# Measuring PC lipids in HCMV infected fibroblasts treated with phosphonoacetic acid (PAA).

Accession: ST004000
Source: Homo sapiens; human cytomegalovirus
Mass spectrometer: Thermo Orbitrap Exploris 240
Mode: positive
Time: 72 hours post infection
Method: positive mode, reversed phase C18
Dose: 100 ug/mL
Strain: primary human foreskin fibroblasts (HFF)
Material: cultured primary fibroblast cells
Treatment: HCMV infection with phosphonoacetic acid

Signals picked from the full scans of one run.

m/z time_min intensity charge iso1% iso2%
933.6346 8.36 2.7e5 - - -
490.3889 8.36 2.6e5 - - -
871.6482 8.36 2.6e5 - - -
730.5385 8.36 1.6e5 - - -
678.6033 8.36 1.4e5 - - -
594.5819 8.37 8.8e5 1 48 -
836.1686 8.37 6.3e5 1 44 -
1022.7474 8.37 6.2e5 1 51 -
614.5348 8.37 5.7e5 1 29 -
890.6633 8.37 4.3e5 1 79 -
212.2009 8.37 4.2e5 - - -
1107.6161 8.37 3.9e5 1 52 -
804.6396 8.37 3.7e5 - - -
507.3873 8.37 3.0e5 - - -
656.5830 8.37 2.9e5 - - -
823.1304 8.37 1.8e5 - - -
946.6303 8.37 1.6e5 - - -
965.6241 8.37 1.4e5 - - -
1056.6196 8.37 1.1e5 - - -
806.6062 8.39 9.4e5 1 45 -
576.5709 8.39 6.9e5 1 41 -
903.6545 8.39 5.7e5 2 63 -
873.6411 8.39 4.2e5 - - -
830.7067 8.39 3.0e5 - - -
834.6811 8.39 2.9e5 - - -
828.5850 8.39 2.6e5 - - -
684.6140 8.39 2.2e5 - - -
1039.6295 8.39 1.8e5 - - -
920.6433 8.40 3.6e5 1 67 -
895.6250 8.40 2.5e5 - - -
893.6244 8.40 2.0e5 - - -
836.5426 8.40 1.9e5 - - -
704.5228 8.40 1.7e5 - - -
640.6626 8.40 1.3e5 - - -
820.6630 8.42 7.9e5 - - -
899.8029 8.42 2.3e5 - - -
624.5560 8.42 1.6e5 - - -
1243.5930 8.42 1.5e5 - - -
532.3396 8.42 1.5e5 - - -
845.6122 8.42 9.4e4 - - -
591.4957 8.44 8.0e5 1 37 -
551.5032 8.44 7.2e5 1 34 -
642.6027 8.44 7.2e5 1 32 -
656.6185 8.44 6.1e5 1 37 -
313.2735 8.44 5.3e5 - - -
693.6865 8.44 3.4e5 - - -
202.1802 8.44 2.8e5 - - -
607.4703 8.44 2.7e5 - - -
679.6709 8.44 2.3e5 - - -
578.4414 8.44 2.3e5 - - -
981.7738 8.44 1.8e5 - - -
888.6456 8.44 1.4e5 - - -
721.7183 8.45 6.7e5 1 57 18
822.5987 8.45 6.2e5 1 51 -
642.5797 8.45 4.7e5 1 50 -
707.7022 8.45 4.1e5 1 40 -
610.6243 8.45 1.6e5 - - -
482.4046 8.45 1.5e5 - - -
458.4205 8.45 1.3e5 - - -
966.6275 8.45 1.0e5 - - -
824.6977 8.47 4.1e5 - - -
846.6786 8.47 4.1e5 1 59 -
551.5508 8.47 3.5e5 - - -
283.2630 8.47 9.1e4 - - -
861.6814 8.48 3.8e5 - - -
520.3992 8.48 1.5e5 - - -
776.6437 8.50 6.3e5 - - -
791.6910 8.50 1.8e5 - - -
918.5421 8.50 1.2e5 - - -
681.7054 8.50 8.0e4 - - -
835.2414 8.50 7.7e4 - - -
562.4024 8.50 7.4e4 - - -
804.5871 8.52 8.5e5 1 59 -
855.6663 8.52 1.4e5 - - -
962.5451 8.52 1.2e5 - - -
633.4850 8.53 7.3e5 1 48 -
808.6209 8.53 5.0e5 1 58 -
313.2736 8.53 4.5e5 - - -
339.2894 8.53 3.5e5 - - -
1164.8344 8.53 3.2e5 - - -
1186.8159 8.53 3.1e5 1 87 -
1007.7895 8.53 3.0e5 1 80 -
596.5965 8.53 1.6e5 - - -
652.6234 8.53 8.8e4 - - -
1070.7586 8.53 8.8e4 - - -
577.5185 8.55 7.5e5 1 58 -
1370.3819 8.55 2.8e5 1 59 -
862.6855 8.55 1.6e5 - - -
642.5455 8.55 1.5e5 - - -
635.6167 8.55 1.0e5 - - -
536.3708 8.55 9.7e4 - - -
719.7026 8.56 8.5e5 1 53 -
850.6322 8.56 4.7e5 - - -
690.6506 8.56 4.5e5 1 52 -
684.5695 8.56 3.8e5 1 52 -
1058.8717 8.56 3.0e5 1 58 -
974.6036 8.56 1.2e5 - - -
221.1173 8.56 8.4e4 - - -
830.6030 8.58 1.7e5 1 67 -
838.5591 8.58 1.3e5 - - -
372.3189 8.58 1.2e5 - - -
826.6312 8.60 4.6e5 1 79 -
823.6669 8.60 4.3e5 - - -
802.5707 8.60 3.0e5 - - -
849.6835 8.60 2.3e5 - - -
848.6161 8.60 1.7e5 - - -
834.5240 8.60 1.7e5 - - -
959.6423 8.60 1.3e5 - - -
518.3837 8.60 9.3e4 - - -
206.1903 8.60 8.9e4 - - -
577.4206 8.60 6.7e4 - - -
825.6551 8.61 6.4e5 - - -
622.6131 8.61 3.8e5 - - -
618.5454 8.61 3.1e5 1 40 -
848.6529 8.61 2.8e5 1 50 -
666.6390 8.61 2.6e5 - - -
608.5979 8.61 2.2e5 - - -
361.2739 8.61 1.8e5 - - -
590.5866 8.61 1.8e5 - - -
623.5009 8.61 1.5e5 - - -
592.4569 8.61 1.5e5 - - -
609.5974 8.61 1.5e5 - - -
773.6524 8.61 1.2e5 - - -
734.6043 8.61 1.0e5 - - -
226.1995 8.61 1.0e5 - - -
451.3751 8.61 8.6e4 - - -
780.5888 8.63 6.9e5 1 46 -
970.6538 8.63 4.7e5 - - -
1646.3696 8.63 3.6e5 - - -
856.7349 8.63 3.0e5 1 64 -
660.5922 8.63 1.8e5 - - -
686.5717 8.63 1.6e5 - - -
611.1846 8.63 1.0e5 - - -
660.6137 8.63 8.6e4 - - -
666.4632 8.63 8.5e4 - - -
536.1653 8.63 8.0e4 - - -
694.6345 8.64 6.4e5 1 48 -
708.6499 8.64 5.3e5 1 66 -
632.6336 8.64 3.2e5 - - -
1224.9565 8.64 3.1e5 1 81 -
659.5009 8.64 2.7e5 1 47 -
803.5737 8.64 1.5e5 - - -
902.6690 8.64 1.4e5 - - -
447.3463 8.64 8.6e4 - - -
643.5272 8.66 7.4e5 1 52 -
603.5346 8.66 3.5e5 1 50 -
657.5988 8.66 2.9e5 - - -
721.7174 8.66 2.5e5 - - -
722.7208 8.66 2.1e5 - - -
778.5898 8.66 1.8e5 - - -
699.2560 8.66 1.7e5 - - -
665.5827 8.66 1.5e5 - - -
341.3048 8.66 9.4e4 - - -
520.5086 8.68 8.6e5 1 35 -
735.7337 8.68 6.4e5 1 55 -
656.5958 8.68 3.8e5 - - -
897.7874 8.68 3.8e5 1 39 -
939.8341 8.68 3.7e5 1 60 -
876.6681 8.68 3.6e5 - - -
693.6864 8.68 3.2e5 - - -
911.8018 8.68 2.9e5 1 59 -
707.7022 8.68 2.9e5 1 61 -
925.8175 8.68 2.2e5 1 68 -
698.2546 8.68 1.9e5 - - -
820.7026 8.68 1.9e5 1 83 -
668.6934 8.68 1.6e5 - - -
946.5730 8.68 8.8e4 - - -
394.3468 8.68 8.1e4 - - -
667.5272 8.69 6.2e5 1 32 -
874.6534 8.69 6.1e5 - - -
704.6186 8.69 5.3e5 1 55 -
746.6657 8.69 5.2e5 1 63 22
730.6134 8.69 4.6e5 1 49 -
718.6346 8.69 3.8e5 1 42 -
732.6496 8.69 2.8e5 1 41 -
644.5616 8.69 2.6e5 - - -
683.5012 8.69 1.8e5 - - -
362.9263 8.69 1.0e5 - - -
311.2345 8.69 7.6e4 - - -
672.6293 8.71 2.5e5 1 39 -
828.5841 8.71 2.0e5 - - -
684.6502 8.71 1.7e5 - - -
918.6167 8.71 1.2e5 - - -
728.6549 8.71 1.1e5 - - -
806.6035 8.72 3.5e5 - - -
836.6700 8.72 3.1e5 - - -
422.3266 8.72 1.4e5 - - -
570.4573 8.72 9.7e4 - - -
217.1070 8.72 9.1e4 - - -
719.5779 8.72 8.7e4 - - -
548.5035 8.74 3.4e5 1 49 -
1024.7634 8.74 2.5e5 - - -
916.6781 8.74 1.4e5 1 71 -
892.6794 8.76 7.3e5 1 60 -
851.6699 8.76 3.4e5 - - -
1002.7813 8.76 2.4e5 - - -
626.5719 8.76 1.6e5 - - -
794.6420 8.76 1.2e5 - - -
688.5874 8.76 1.1e5 - - -
430.2434 8.77 4.3e5 - - -
875.6564 8.77 3.1e5 - - -
900.6690 8.77 2.8e5 1 51 -
814.7138 8.77 2.0e5 - - -
1245.6076 8.77 1.4e5 - - -
689.5887 8.77 1.3e5 - - -
1041.6447 8.77 1.2e5 - - -
453.3670 8.77 1.2e5 - - -
550.4101 8.77 9.2e4 - - -
779.5924 8.77 9.1e4 - - -
1109.6309 8.79 4.1e5 1 62 -
706.6129 8.79 3.3e5 1 60 -
905.6689 8.79 3.3e5 1 45 -
896.6368 8.79 3.1e5 - - -
660.6309 8.79 2.9e5 1 59 -
880.6771 8.79 1.5e5 - - -
957.6316 8.79 1.2e5 - - -
642.6183 8.79 1.1e5 - - -
467.3827 8.79 9.5e4 - - -
788.5461 8.79 8.2e4 - - -
853.6544 8.80 5.3e5 1 70 -
850.6670 8.80 5.0e5 - - -
824.6142 8.80 4.2e5 - - -
922.6579 8.80 3.4e5 - - -
838.1831 8.80 2.8e5 - - -
989.6308 8.80 2.7e5 1 28 -
906.1707 8.80 1.5e5 2 98 -
935.6496 8.80 1.4e5 - - -
967.6402 8.80 1.4e5 - - -
1031.6156 8.80 1.1e5 - - -
924.6654 8.80 1.1e5 - - -
895.6393 8.80 9.5e4 - - -
826.6677 8.82 7.0e5 1 57 -
856.6187 8.82 1.5e5 - - -
851.1914 8.82 1.1e5 - - -
226.1996 8.82 1.0e5 - - -
891.6627 8.82 8.3e4 - - -
695.7019 8.84 8.6e5 1 46 -
681.6862 8.84 7.1e5 1 48 -
834.6379 8.84 3.7e5 - - -
660.5690 8.84 3.3e5 - - -
666.6513 8.84 3.3e5 - - -
1034.8710 8.84 2.7e5 1 80 -
1058.6346 8.84 1.2e5 - - -
546.4514 8.84 9.4e4 - - -
624.2360 8.84 6.8e4 - - -
863.6976 8.85 6.9e5 1 54 22
850.6294 8.85 4.9e5 1 56 -
826.7128 8.85 3.3e5 - - -
848.6951 8.85 3.3e5 1 73 -
918.6934 8.85 2.3e5 1 63 -
872.6104 8.85 2.3e5 - - -
999.6728 8.85 2.3e5 1 49 -
923.6598 8.85 2.1e5 - - -
825.6180 8.85 1.8e5 - - -
897.6394 8.85 1.8e5 1 40 -
419.3157 8.85 9.9e4 - - -
249.1847 8.85 6.8e4 - - -
642.5665 8.87 3.3e5 - - -
555.5344 8.87 3.2e5 - - -
577.5169 8.87 2.5e5 - - -
684.6139 8.87 1.9e5 - - -
656.6547 8.87 1.5e5 - - -
431.2378 8.87 1.4e5 - - -
876.6852 8.87 1.3e5 - - -
856.6788 8.88 2.6e5 1 84 -
313.2738 8.88 1.5e5 - - -
240.2323 8.88 1.3e5 - - -
264.2685 8.88 9.0e4 - - -
712.4864 8.88 8.4e4 - - -
698.6297 8.88 8.2e4 - - -
1296.2503 8.90 6.1e5 1 77 51
763.7286 8.90 4.6e5 1 59 -
810.6365 8.90 3.2e5 1 71 -
806.5854 8.90 3.0e5 - - -
251.1641 8.90 1.1e5 - - -
614.5717 8.92 9.1e5 1 41 -
1009.8049 8.92 1.3e5 - - -
482.4048 8.92 1.1e5 - - -
1075.7128 8.92 9.3e4 - - -
560.4306 8.92 9.1e4 - - -
244.2271 8.92 6.9e4 - - -
656.6188 8.93 6.5e5 1 52 -
619.5268 8.93 6.0e5 1 54 -
698.6658 8.93 5.4e5 1 59 -
670.6335 8.93 3.6e5 1 49 -
684.6501 8.93 3.2e5 1 45 -
635.5010 8.93 2.1e5 - - -
612.6078 8.93 1.7e5 - - -
744.5536 8.93 1.4e5 - - -
221.1172 8.93 7.1e4 - - -
769.5562 8.93 6.2e4 - - -
775.6058 8.95 7.3e4 - - -
894.6942 8.96 5.0e5 - - -
852.6471 8.96 4.0e5 - - -
640.6234 8.96 2.0e5 1 47 -
777.6561 8.96 1.5e5 - - -
654.6391 8.96 1.5e5 1 60 -
819.7181 8.96 8.1e4 - - -
687.2020 8.96 7.2e4 - - -
581.5507 8.98 3.2e5 1 41 -
606.6183 8.98 2.8e5 1 45 -
563.5395 8.98 2.2e5 - - -
682.6710 8.98 2.0e5 - - -
603.5327 8.98 1.9e5 - - -
720.5543 8.98 1.0e5 - - -
236.1725 8.98 7.8e4 - - -
840.6995 8.98 7.0e4 - - -
704.5223 8.98 6.5e4 - - -
664.5875 9.00 8.7e5 1 43 12
624.6277 9.00 5.1e5 1 38 -
669.5426 9.00 4.7e5 1 40 -
706.6344 9.00 4.6e5 1 40 -
748.6815 9.00 4.5e5 1 46 -
720.6503 9.00 3.0e5 1 39 -
734.6655 9.00 2.7e5 1 47 -
878.6644 9.00 2.6e5 1 49 -
685.5174 9.00 1.9e5 - - -
778.5534 9.00 1.8e5 - - -
1035.8192 9.00 1.7e5 1 60 -
838.5583 9.00 1.0e5 - - -
610.6244 9.00 8.7e4 - - -
760.6184 9.00 6.8e4 - - -
645.5428 9.01 8.8e5 1 58 8
696.6499 9.01 5.9e5 1 53 -
656.6342 9.01 5.9e5 1 46 -
710.6656 9.01 4.8e5 1 55 -
775.7651 9.01 4.3e5 1 59 -
696.6265 9.01 3.4e5 1 64 -
661.5166 9.01 3.3e5 1 39 -
761.7493 9.01 3.0e5 1 39 -
668.6545 9.01 2.7e5 1 54 -
339.2893 9.01 2.4e5 - - -
733.7181 9.01 1.8e5 1 51 -
341.3050 9.01 1.5e5 - - -
792.5667 9.01 1.1e5 - - -
831.7220 9.01 1.0e5 - - -
629.5508 9.01 1.0e5 - - -
425.4464 9.01 9.3e4 - - -
536.1649 9.01 7.2e4 - - -
802.6677 9.03 7.0e5 - - -
605.5501 9.03 3.9e5 1 45 -
747.7337 9.03 1.6e5 1 67 -
690.6378 9.03 9.0e4 - - -
248.0255 9.03 7.6e4 - - -
632.6339 9.04 7.4e5 1 47 11
733.7545 9.04 3.1e5 1 48 -
690.6032 9.04 2.2e5 1 52 -
719.7391 9.04 2.0e5 - - -
720.7427 9.04 1.5e5 - - -
732.6507 9.04 1.3e5 - - -
882.6940 9.04 1.2e5 - - -
774.6970 9.04 1.0e5 - - -
811.6690 9.04 8.0e4 - - -
737.7495 9.06 7.8e5 1 48 17
723.7337 9.06 4.5e5 1 49 -
786.6368 9.06 4.4e5 1 48 -
751.7646 9.06 3.8e5 1 62 -
672.6267 9.06 2.7e5 1 53 -
808.6191 9.06 1.3e5 1 53 -
772.2735 9.06 1.0e5 - - -
518.3835 9.06 8.8e4 - - -
607.5662 9.06 7.1e4 - - -
658.6106 9.08 5.0e5 1 49 -
829.7157 9.08 5.0e5 1 65 -
803.6712 9.08 4.0e5 - - -
895.6977 9.08 3.6e5 - - -
941.8489 9.08 2.7e5 1 41 -
899.8028 9.08 2.2e5 - - -
710.7207 9.08 1.8e5 - - -
913.8178 9.08 1.7e5 - - -
695.7019 9.08 1.6e5 - - -
822.7171 9.08 1.4e5 - - -
850.6104 9.08 1.1e5 - - -
680.6657 9.08 1.0e5 - - -
520.4359 9.08 7.5e4 - - -
836.5421 9.08 7.1e4 - - -
672.5913 9.08 6.8e4 - - -
730.6700 9.08 6.4e4 - - -
750.6976 9.09 1.9e5 - - -
646.5763 9.09 1.2e5 - - -
836.6508 9.09 1.1e5 1 75 -
709.6309 9.09 9.9e4 - - -
851.6990 9.09 7.8e4 - - -
763.7651 9.11 3.5e5 1 49 -
439.4621 9.11 1.1e5 - - -
722.6657 9.11 1.1e5 - - -
835.2389 9.11 1.0e5 - - -
722.7217 9.11 9.3e4 - - -
536.1650 9.11 8.3e4 - - -
644.6336 9.13 4.9e5 1 40 -
852.6833 9.13 4.3e5 1 54 -
666.6031 9.13 4.3e5 1 45 -
812.6524 9.13 4.2e5 1 36 -
834.6349 9.13 1.3e5 - - -
708.6284 9.13 1.1e5 - - -
736.6813 9.13 1.0e5 - - -
856.6171 9.13 7.7e4 - - -
438.3785 9.13 7.5e4 - - -
207.1856 9.13 6.4e4 - - -
708.6502 9.14 2.0e5 1 48 -
